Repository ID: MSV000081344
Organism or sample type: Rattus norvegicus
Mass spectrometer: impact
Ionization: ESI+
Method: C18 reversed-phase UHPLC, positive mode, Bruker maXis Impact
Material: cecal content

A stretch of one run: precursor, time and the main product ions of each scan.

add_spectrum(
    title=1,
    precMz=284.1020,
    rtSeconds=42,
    msms=[(109.076,5),(130.086,10),(134.060,6),(135.029,6),(136.057,7),(150.077,12),(152.057,100),(153.040,11),(177.049,7),(182.082,6),(220.104,10),(241.115,6)]
)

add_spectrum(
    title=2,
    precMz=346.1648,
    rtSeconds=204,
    msms=[(84.044,5),(129.101,6),(136.072,6),(138.089,4),(156.079,5),(168.083,9),(184.076,7),(185.084,17),(186.090,23),(218.088,5),(246.114,21),(247.114,4),(256.135,4),(284.130,34),(285.137,100),(286.142,27),(344.195,5),(346.165,90)]
)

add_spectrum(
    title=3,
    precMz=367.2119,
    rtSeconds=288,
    msms=[(105.069,15),(119.088,12),(121.101,5),(129.069,7),(130.082,6),(133.102,8),(134.098,6),(147.117,8),(159.116,9),(187.116,6),(197.127,7),(209.129,6),(240.198,6),(276.199,9),(322.177,10),(365.192,12),(365.256,12),(367.211,100)]
)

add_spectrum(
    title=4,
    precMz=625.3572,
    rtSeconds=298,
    msms=[(344.173,3),(393.970,3),(413.977,2),(455.987,3),(468.250,12),(469.253,4),(475.991,3),(477.989,4),(540.007,12),(541.007,2),(558.016,5),(593.333,9),(594.334,4),(622.029,100),(623.032,28)]
)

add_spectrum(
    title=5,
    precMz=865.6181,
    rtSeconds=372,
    msms=[(161.132,4),(177.164,19),(203.180,4),(221.153,4),(339.268,4),(357.279,100),(358.282,28),(359.286,4),(409.310,6),(427.319,10),(437.306,8),(447.241,7),(449.255,7),(455.314,34),(456.320,11),(457.324,4),(473.325,33),(474.330,10)]
)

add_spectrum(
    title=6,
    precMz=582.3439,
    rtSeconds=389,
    msms=[(95.085,3),(121.102,4),(146.061,100),(147.064,8),(147.119,4),(162.053,4),(173.137,4),(174.055,59),(175.060,12),(190.048,8),(192.065,63),(193.068,6),(208.062,6),(355.261,14),(356.268,4),(563.332,4),(579.345,6),(580.407,3)]
)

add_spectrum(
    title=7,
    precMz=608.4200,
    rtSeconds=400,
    msms=[(149.132,3),(161.134,3),(247.170,4),(275.201,3),(357.280,100),(358.283,30),(402.263,4),(403.268,3),(413.234,4),(431.247,13),(432.253,5),(447.241,12),(448.246,4),(449.258,39),(450.259,9),(465.249,4),(467.268,19),(468.276,5)]
)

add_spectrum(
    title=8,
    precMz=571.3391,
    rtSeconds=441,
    msms=[(149.132,11),(161.133,5),(163.149,4),(195.137,7),(215.179,4),(235.170,6),(247.173,5),(249.183,4),(261.186,8),(275.203,5),(321.258,5),(357.222,4),(357.279,100),(358.282,25),(359.288,5),(531.298,5),(545.317,6),(546.319,4)]
)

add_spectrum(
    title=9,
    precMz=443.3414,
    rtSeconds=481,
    msms=[(95.087,8),(107.087,13),(109.100,10),(121.102,6),(133.102,10),(147.116,8),(149.133,7),(159.117,13),(161.133,8),(175.152,9),(177.165,12),(189.166,17),(201.166,6),(203.182,13),(215.183,7),(229.196,6),(441.294,10),(443.337,100)]
)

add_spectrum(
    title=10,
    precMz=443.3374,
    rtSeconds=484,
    msms=[(105.069,6),(109.103,10),(119.087,5),(133.098,5),(135.116,8),(149.134,9),(159.116,6),(161.131,6),(163.149,12),(173.137,6),(177.165,9),(187.150,9),(203.180,14),(257.226,5),(443.335,100)]
)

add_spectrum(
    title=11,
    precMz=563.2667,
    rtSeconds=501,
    msms=[(504.249,4),(505.253,2),(563.265,100)]
)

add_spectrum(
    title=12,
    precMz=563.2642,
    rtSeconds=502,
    msms=[(504.257,3),(561.365,2),(563.266,100)]
)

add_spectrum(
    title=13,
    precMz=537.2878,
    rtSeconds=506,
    msms=[(164.009,5),(282.279,7),(437.277,6),(508.245,5),(509.287,43),(510.290,13),(537.286,100)]
)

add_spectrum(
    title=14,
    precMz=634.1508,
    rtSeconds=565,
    msms=[(223.064,39),(224.062,31),(225.061,25),(285.010,19),(287.009,23),(299.062,21),(300.064,20),(301.061,35),(302.062,16),(355.070,30),(356.072,45),(357.070,64),(358.071,55),(361.025,20),(362.030,17),(373.099,16),(374.098,18),(634.149,100)]
)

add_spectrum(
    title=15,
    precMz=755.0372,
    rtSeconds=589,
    msms=[(99.080,63),(117.089,100),(175.132,57),(186.125,49),(447.295,77),(505.332,61),(563.377,61),(564.393,39)]
)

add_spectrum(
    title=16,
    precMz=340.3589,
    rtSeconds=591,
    msms=[(88.076,10),(340.358,100)]
)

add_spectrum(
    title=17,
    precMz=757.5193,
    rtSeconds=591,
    msms=[(117.091,8),(175.132,10),(184.075,7),(186.125,8),(255.154,6),(389.252,5),(447.295,10),(505.341,8),(563.371,8),(621.418,12),(737.495,6),(757.521,100)]
)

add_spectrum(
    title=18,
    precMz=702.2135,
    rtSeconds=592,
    msms=[(149.045,10),(167.056,13),(223.065,50),(224.065,12),(225.045,18),(281.053,11),(285.011,31),(297.085,11),(299.062,56),(300.063,13),(355.071,100),(356.071,35),(357.069,20),(359.029,45),(360.030,13),(371.103,32),(429.090,20),(430.088,9)]
)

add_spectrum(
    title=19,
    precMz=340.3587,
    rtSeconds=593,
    msms=[(88.076,12),(340.360,100)]
)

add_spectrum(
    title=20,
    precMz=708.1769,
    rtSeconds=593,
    msms=[(223.063,26),(224.064,20),(225.055,24),(287.005,17),(299.064,21),(301.060,31),(355.073,26),(356.069,30),(357.070,48),(358.069,31),(361.028,19),(362.027,18),(374.102,22),(401.303,19),(431.083,18),(706.150,23),(706.490,18),(708.170,100)]
)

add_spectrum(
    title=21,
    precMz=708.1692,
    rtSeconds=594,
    msms=[(223.064,23),(225.059,18),(299.061,30),(300.065,29),(301.062,25),(355.072,26),(356.069,31),(357.067,43),(358.070,32),(359.063,18),(360.028,23),(361.027,19),(373.101,21),(401.299,21),(431.088,17),(432.088,18),(706.480,24),(708.171,100)]
)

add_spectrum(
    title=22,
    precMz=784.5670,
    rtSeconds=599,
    msms=[(87.044,21),(117.090,59),(157.105,27),(175.134,100),(184.074,23),(186.125,34),(233.176,41),(313.198,22),(389.246,30),(447.290,38),(496.334,23),(505.334,43),(526.359,21),(563.377,35),(621.422,39),(622.424,26),(679.460,33),(737.500,52)]
)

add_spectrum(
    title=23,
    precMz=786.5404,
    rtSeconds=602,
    msms=[(99.080,4),(117.091,7),(157.103,4),(157.124,8),(175.132,9),(233.177,6),(389.248,5),(447.292,4),(505.331,6),(563.380,4),(564.379,4),(621.418,7),(679.461,7),(783.541,15),(783.875,30),(784.209,23),(784.554,12),(786.542,100)]
)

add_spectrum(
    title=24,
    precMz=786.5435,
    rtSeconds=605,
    msms=[(115.072,5),(117.089,9),(175.134,5),(233.176,5),(284.819,5),(389.259,5),(447.292,9),(505.339,8),(563.379,5),(621.432,5),(622.423,5),(679.465,8),(783.541,29),(783.880,48),(784.209,40),(784.541,11),(784.872,6),(786.542,100)]
)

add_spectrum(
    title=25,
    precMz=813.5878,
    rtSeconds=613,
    msms=[(115.075,34),(117.091,100),(157.118,32),(175.135,51),(186.127,23),(233.175,51),(244.162,20),(331.218,24),(389.247,20),(447.292,52),(505.332,41),(535.268,66),(563.377,40),(621.427,53),(622.436,22),(679.467,57),(737.497,24),(795.537,24)]
)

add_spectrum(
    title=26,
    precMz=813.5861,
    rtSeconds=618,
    msms=[(87.044,39),(99.080,61),(117.091,73),(175.134,100),(186.127,31),(233.175,35),(313.197,25),(389.248,35),(447.290,69),(505.333,42),(534.261,31),(535.272,88),(563.378,74),(621.419,71),(622.428,25),(679.464,45),(737.498,68),(795.526,33)]
)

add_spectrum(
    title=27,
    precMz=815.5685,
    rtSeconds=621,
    msms=[(99.081,6),(117.090,18),(157.104,8),(157.122,7),(175.133,7),(176.135,6),(313.201,9),(409.268,8),(447.296,8),(534.267,5),(535.272,23),(536.270,10),(563.374,15),(621.412,11),(679.458,19),(737.504,8),(813.566,24),(815.562,100)]
)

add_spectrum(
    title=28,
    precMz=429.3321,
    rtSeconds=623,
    msms=[(165.089,4),(427.302,13),(429.333,100)]
)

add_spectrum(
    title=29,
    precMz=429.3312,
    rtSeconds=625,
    msms=[(151.076,5),(165.092,15),(177.089,4),(427.305,17),(427.345,3),(429.332,100)]
)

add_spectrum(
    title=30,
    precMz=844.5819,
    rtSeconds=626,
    msms=[(81.030,4),(99.080,7),(115.074,4),(117.089,8),(157.104,5),(175.132,11),(186.126,7),(233.174,6),(244.166,5),(389.254,6),(447.296,6),(505.334,6),(563.379,6),(621.418,6),(679.462,7),(737.501,5),(795.546,8),(844.584,100)]
)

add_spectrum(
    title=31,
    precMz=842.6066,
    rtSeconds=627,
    msms=[(99.080,34),(117.089,33),(157.103,34),(157.120,27),(175.132,100),(186.125,63),(215.146,38),(233.178,45),(244.167,30),(389.254,44),(447.295,62),(505.332,57),(563.375,36),(621.422,47),(679.458,35),(737.502,62),(738.506,37),(795.550,34)]
)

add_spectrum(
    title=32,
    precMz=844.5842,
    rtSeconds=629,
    msms=[(99.079,5),(117.091,12),(157.104,6),(157.125,4),(175.134,4),(186.125,5),(206.136,3),(215.145,5),(233.177,4),(389.253,7),(447.293,11),(505.337,8),(545.368,3),(563.384,4),(621.419,8),(679.463,5),(737.497,5),(844.584,100)]
)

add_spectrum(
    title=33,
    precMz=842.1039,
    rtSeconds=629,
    msms=[(87.045,21),(99.082,32),(115.075,51),(117.092,100),(157.106,35),(175.134,65),(186.123,30),(233.176,37),(389.247,39),(447.292,32),(448.296,21),(505.336,35),(563.375,24),(621.416,26),(679.457,40),(737.505,28),(738.503,21),(795.542,22)]
)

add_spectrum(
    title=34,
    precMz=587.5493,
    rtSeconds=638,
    msms=[(447.303,2),(587.549,100)]
)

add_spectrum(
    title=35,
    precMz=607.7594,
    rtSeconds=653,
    msms=[(107.967,43),(117.091,89),(175.130,29),(186.127,31),(313.196,46),(331.205,53),(371.238,40),(389.250,67),(438.291,33),(447.290,81),(467.309,32),(487.315,37),(496.335,37),(505.333,100),(563.376,56),(605.416,41)]
)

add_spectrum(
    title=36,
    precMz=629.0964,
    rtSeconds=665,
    msms=[(158.964,5),(215.140,5),(223.064,8),(226.958,3),(355.072,5),(371.247,4),(380.251,4),(389.252,6),(390.256,4),(409.270,4),(438.290,5),(438.802,3),(447.288,6),(467.313,5),(505.339,8),(563.378,9),(621.417,6),(629.095,100)]
)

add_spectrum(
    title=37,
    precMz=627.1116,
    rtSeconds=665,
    msms=[(157.120,41),(158.966,48),(162.999,41),(190.905,38),(223.060,53),(226.952,35),(355.073,42),(380.247,46),(389.244,64),(409.770,47),(447.288,38),(467.313,33),(467.815,36),(496.325,47),(505.334,100),(563.385,80),(621.419,82),(624.035,79)]
)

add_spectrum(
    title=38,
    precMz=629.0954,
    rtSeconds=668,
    msms=[(117.091,5),(158.965,6),(175.133,5),(371.240,5),(380.248,4),(389.252,7),(409.273,3),(429.280,3),(438.289,3),(447.293,7),(467.310,5),(467.812,3),(496.325,3),(505.336,7),(525.361,4),(563.376,6),(621.418,4),(629.098,100)]
)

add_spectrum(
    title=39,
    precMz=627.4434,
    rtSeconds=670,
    msms=[(99.080,35),(117.091,57),(175.136,35),(331.216,31),(371.238,34),(380.249,50),(389.249,37),(409.271,51),(409.771,31),(438.289,33),(438.788,29),(447.293,100),(467.307,45),(496.332,49),(505.325,63),(563.375,78),(564.381,34),(621.417,62)]
)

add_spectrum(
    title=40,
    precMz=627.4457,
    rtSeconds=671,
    msms=[(117.091,64),(157.123,29),(158.963,28),(175.134,33),(233.177,31),(299.064,31),(331.212,42),(351.224,30),(371.244,30),(380.246,56),(389.251,70),(409.274,66),(447.293,100),(467.308,42),(467.810,36),(505.335,86),(563.374,62),(621.419,83)]
)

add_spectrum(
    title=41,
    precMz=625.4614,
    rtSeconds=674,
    msms=[(99.080,4),(117.092,4),(186.126,4),(233.177,4),(389.252,6),(409.270,5),(447.293,8),(455.991,4),(467.311,5),(477.997,6),(496.330,5),(505.336,8),(540.008,15),(541.002,4),(563.373,6),(621.419,8),(622.028,100),(623.033,26)]
)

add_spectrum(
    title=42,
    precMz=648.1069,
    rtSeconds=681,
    msms=[(117.090,5),(157.106,3),(162.997,4),(175.132,5),(186.115,3),(331.210,3),(342.216,4),(380.244,5),(389.252,8),(409.268,5),(409.761,4),(447.297,8),(505.334,8),(561.363,4),(563.373,5),(583.400,4),(621.415,6),(648.109,100)]
)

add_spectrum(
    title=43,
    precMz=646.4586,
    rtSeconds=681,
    msms=[(107.968,53),(117.092,55),(158.967,72),(186.125,72),(233.175,49),(243.939,43),(255.162,40),(331.209,54),(389.250,74),(438.293,48),(447.288,69),(448.301,54),(467.317,52),(505.340,51),(563.380,81),(621.418,100),(641.932,42),(644.689,50)]
)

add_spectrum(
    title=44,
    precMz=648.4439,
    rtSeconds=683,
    msms=[(117.090,5),(175.134,5),(215.148,3),(273.186,3),(371.246,3),(380.243,5),(389.251,10),(409.268,4),(438.287,4),(447.292,6),(467.311,6),(467.810,3),(496.336,4),(505.331,7),(525.354,4),(563.372,6),(621.423,5),(648.444,100)]
)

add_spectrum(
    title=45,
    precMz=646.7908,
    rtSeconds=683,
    msms=[(115.075,30),(117.091,89),(157.104,39),(157.124,43),(175.133,62),(233.174,34),(380.246,44),(389.252,100),(409.270,41),(409.779,34),(447.292,64),(467.307,53),(505.334,62),(506.335,30),(563.379,36),(621.418,61),(622.420,38),(644.692,29)]
)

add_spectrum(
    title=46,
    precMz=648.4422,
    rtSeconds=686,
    msms=[(99.081,2),(117.090,4),(331.209,3),(351.226,2),(371.244,3),(380.246,5),(389.251,6),(409.271,4),(438.288,4),(447.292,6),(448.301,3),(467.311,3),(496.332,3),(505.335,5),(525.345,4),(563.371,5),(621.420,5),(648.444,100)]
)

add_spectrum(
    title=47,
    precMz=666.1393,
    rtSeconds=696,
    msms=[(117.091,24),(158.965,59),(175.134,18),(186.123,18),(226.952,100),(233.177,12),(371.242,26),(389.260,18),(438.289,20),(447.293,30),(505.332,19),(545.369,12),(563.377,18),(583.390,18),(621.423,15),(648.108,16),(648.443,14),(663.426,13)]
)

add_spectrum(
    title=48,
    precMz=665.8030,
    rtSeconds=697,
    msms=[(81.031,36),(90.976,39),(117.090,70),(158.965,100),(226.951,88),(389.250,58),(438.290,32),(447.289,40),(467.299,28),(496.332,38),(496.842,25),(505.336,61),(525.351,38),(564.386,30),(583.896,24),(621.424,49),(641.446,24),(663.439,33)]
)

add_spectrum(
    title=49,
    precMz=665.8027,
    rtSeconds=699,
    msms=[(90.977,46),(117.091,33),(158.964,93),(175.133,30),(226.951,100),(233.172,21),(351.226,20),(389.249,28),(409.269,41),(447.295,44),(467.310,31),(496.328,35),(505.332,26),(525.851,21),(563.376,28),(621.426,32),(622.422,28),(663.426,20)]
)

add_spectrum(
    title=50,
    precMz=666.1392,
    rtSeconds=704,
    msms=[(87.045,36),(90.977,37),(117.093,39),(158.966,71),(175.135,37),(226.953,74),(313.197,40),(380.249,39),(389.251,76),(438.295,39),(447.294,100),(467.317,32),(496.333,44),(505.330,46),(525.347,41),(563.375,60),(583.395,33),(621.420,68)]
)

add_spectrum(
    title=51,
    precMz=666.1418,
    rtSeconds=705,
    msms=[(117.092,51),(158.964,78),(175.132,35),(226.952,100),(233.174,28),(313.195,33),(380.247,27),(389.250,48),(409.270,27),(438.285,47),(447.292,81),(467.312,38),(496.331,32),(505.339,56),(525.353,31),(563.380,66),(621.419,67),(622.436,36)]
)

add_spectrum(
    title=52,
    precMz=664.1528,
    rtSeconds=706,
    msms=[(117.091,99),(157.102,48),(158.964,55),(175.133,47),(186.125,39),(226.953,80),(331.212,43),(389.253,58),(409.268,84),(438.288,63),(447.296,100),(467.308,63),(467.812,40),(495.268,41),(496.332,49),(505.337,80),(563.382,69),(621.421,75)]
)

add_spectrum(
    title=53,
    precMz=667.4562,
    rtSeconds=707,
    msms=[(99.081,3),(117.092,5),(158.964,3),(175.133,4),(226.951,5),(351.225,4),(380.249,4),(389.253,6),(409.269,4),(409.771,4),(438.291,5),(447.290,6),(467.311,5),(467.810,4),(505.338,6),(563.377,6),(621.423,6),(667.456,100)]
)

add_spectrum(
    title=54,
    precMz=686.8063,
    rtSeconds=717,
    msms=[(90.976,5),(117.093,6),(175.134,5),(216.925,5),(226.951,10),(380.249,6),(409.270,8),(438.293,5),(438.791,5),(447.292,9),(496.329,9),(505.339,8),(525.365,6),(563.380,7),(667.460,14),(667.801,13),(668.458,6),(686.805,100)]
)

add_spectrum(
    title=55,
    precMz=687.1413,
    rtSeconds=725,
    msms=[(117.091,6),(175.134,5),(351.225,3),(380.245,4),(389.253,5),(409.267,6),(409.774,3),(429.282,3),(438.287,4),(447.294,5),(496.327,3),(505.333,6),(525.351,4),(563.379,4),(621.419,5),(679.461,6),(680.472,3),(687.139,100)]
)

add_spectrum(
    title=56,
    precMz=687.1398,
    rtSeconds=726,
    msms=[(117.091,5),(175.134,4),(380.246,4),(389.253,6),(409.269,4),(438.291,5),(438.790,4),(447.292,4),(467.316,5),(496.323,3),(505.338,5),(525.355,3),(525.852,3),(554.372,3),(563.372,4),(621.419,4),(679.461,7),(687.139,100)]
)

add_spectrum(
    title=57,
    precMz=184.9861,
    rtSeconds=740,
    msms=[(55.936,4),(93.956,4),(97.969,58),(98.969,4),(102.957,5),(113.964,46),(115.979,10),(116.972,100),(117.979,22),(118.943,15),(118.968,24),(119.974,8),(126.967,19),(127.975,4),(131.974,24),(136.954,13),(141.959,7),(159.970,7)]
)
